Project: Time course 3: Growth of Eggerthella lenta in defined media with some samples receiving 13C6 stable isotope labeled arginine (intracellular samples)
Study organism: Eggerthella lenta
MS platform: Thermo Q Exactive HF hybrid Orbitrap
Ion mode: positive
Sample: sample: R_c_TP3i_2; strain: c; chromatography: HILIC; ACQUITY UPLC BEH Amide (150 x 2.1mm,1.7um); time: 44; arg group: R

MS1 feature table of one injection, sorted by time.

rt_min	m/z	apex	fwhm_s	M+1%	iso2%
11.15	196.1656	3.9e5	9	23	-
11.15	86.0601	3.4e5	5	-	-
11.15	214.9770	9.5e4	3	-	-
11.15	196.1524	7.4e4	10	-	-
11.15	213.9735	5.9e4	8	-	-
11.15	182.1905	3.8e4	22	-	-
11.16	215.0807	1.1e5	6	-	-
11.16	214.0398	7.8e4	5	-	-
11.16	196.2215	7.0e4	14	-	-
11.16	141.1024	6.3e4	9	-	-
11.16	584.3583	6.3e4	5	-	-
11.16	140.9973	5.8e4	7	-	-
11.16	142.9915	4.2e4	10	-	-
11.17	198.1770	2.3e5	17	-	-
11.17	157.0196	3.6e4	24	-	-
11.18	86.0601	3.6e5	5	-	-
11.18	106.0499	4.9e4	12	-	-
11.19	199.9877	3.6e4	6	-	-
11.21	462.1472	3.8e4	29	-	-
11.22	214.0309	3.7e5	10	-	-
11.22	196.1518	5.4e4	5	-	-
11.23	60.0446	4.7e5	7	-	-
11.23	74.0601	3.1e5	7	-	-
11.23	70.0653	2.7e5	11	-	-
11.23	78.0422	5.9e4	6	-	-
11.24	214.1456	3.9e5	10	-	-
11.24	137.0711	3.5e4	11	-	-
11.25	214.0672	2.7e5	12	-	-
11.25	88.0758	2.4e5	9	-	-
11.25	61.0399	2.4e5	10	-	-
11.25	233.1221	7.6e4	107	-	-
11.25	196.1868	5.0e4	11	-	-
11.25	158.1540	3.7e4	24	-	-
11.25	154.0446	3.6e4	26	-	-
11.26	213.9758	5.5e4	16	-	-
11.28	214.1225	1.1e5	11	-	-
11.28	606.8722	4.0e4	4	-	-
11.30	86.0601	3.9e5	7	-	-
11.30	214.0603	1.2e5	15	-	-
11.30	214.0489	8.5e4	14	-	-
11.32	214.1501	2.8e5	8	-	-
11.32	196.1799	1.6e5	17	-	-
11.32	196.1560	9.6e4	11	-	-
11.32	198.1958	5.4e4	4	-	-
11.32	169.0972	4.1e4	73	-	-
11.33	200.0744	6.7e4	35	-	-
11.33	215.0774	5.5e4	6	-	-
11.33	195.1230	5.2e4	29	-	-
11.33	220.1705	5.0e4	9	-	-
11.33	106.0495	3.4e4	7	-	-
11.34	61.0399	2.9e5	7	-	-
11.34	150.0585	2.0e5	18	-	-
11.34	104.0707	1.6e5	140	-	-
11.34	214.2105	6.0e4	20	-	-
11.34	80.0496	4.5e4	5	-	-
11.34	153.1024	3.4e4	3	-	-
11.35	97.9689	3.5e5	54	-	-
11.35	88.0758	2.7e5	3	-	-
11.35	233.1220	7.3e4	20	-	-
11.35	158.0210	6.8e4	5	-	-
11.35	213.9721	5.1e4	7	-	-
11.35	177.9581	3.5e4	5	-	-
11.36	70.0653	2.2e5	5	-	-
11.36	107.0704	1.2e5	81	-	-
11.36	132.1046	6.7e4	14	-	-
11.37	119.0856	7.3e4	25	-	-
11.37	157.1337	4.1e4	9	-	-
11.38	214.1089	3.5e5	12	-	-
11.39	215.1052	1.5e5	16	-	-
11.39	215.1043	1.4e5	21	-	-
11.39	214.1273	1.2e5	7	-	-
11.39	159.0267	6.7e4	14	-	-
11.39	214.1397	6.3e4	7	-	-
11.39	213.9655	4.6e4	9	-	-
11.40	60.0446	5.4e5	8	-	-
11.40	113.9638	2.5e5	25	-	-
11.40	105.0449	2.4e5	25	-	-
11.40	196.1806	1.8e5	15	-	-
11.40	231.1303	8.4e4	9	-	-
11.40	106.0500	5.2e4	6	-	-
11.41	114.0551	1.3e5	80	-	-
11.41	105.9539	1.1e5	26	-	-
11.41	218.1534	6.2e4	37	-	-
11.41	213.8682	5.0e4	7	-	-
11.41	154.1228	3.7e4	8	-	-
11.42	214.1226	1.3e5	3	-	-
11.42	214.0534	1.1e5	11	-	-
11.43	214.0284	1.8e5	6	-	-
11.43	119.0693	1.6e5	3	-	-
11.43	146.0601	4.0e4	13	-	-
11.44	74.0601	3.1e5	14	-	-
11.44	214.1363	9.3e4	3	-	-
11.44	214.0164	3.9e4	6	-	-
11.44	153.1024	3.4e4	4	-	-
11.46	101.0792	1.5e5	14	-	-
11.46	234.9562	3.8e4	8	-	-
11.46	228.2316	3.6e4	7	-	-
11.47	198.1769	2.4e5	12	-	-
11.47	196.2216	5.1e4	9	-	-
11.48	155.1180	4.7e4	69	-	-
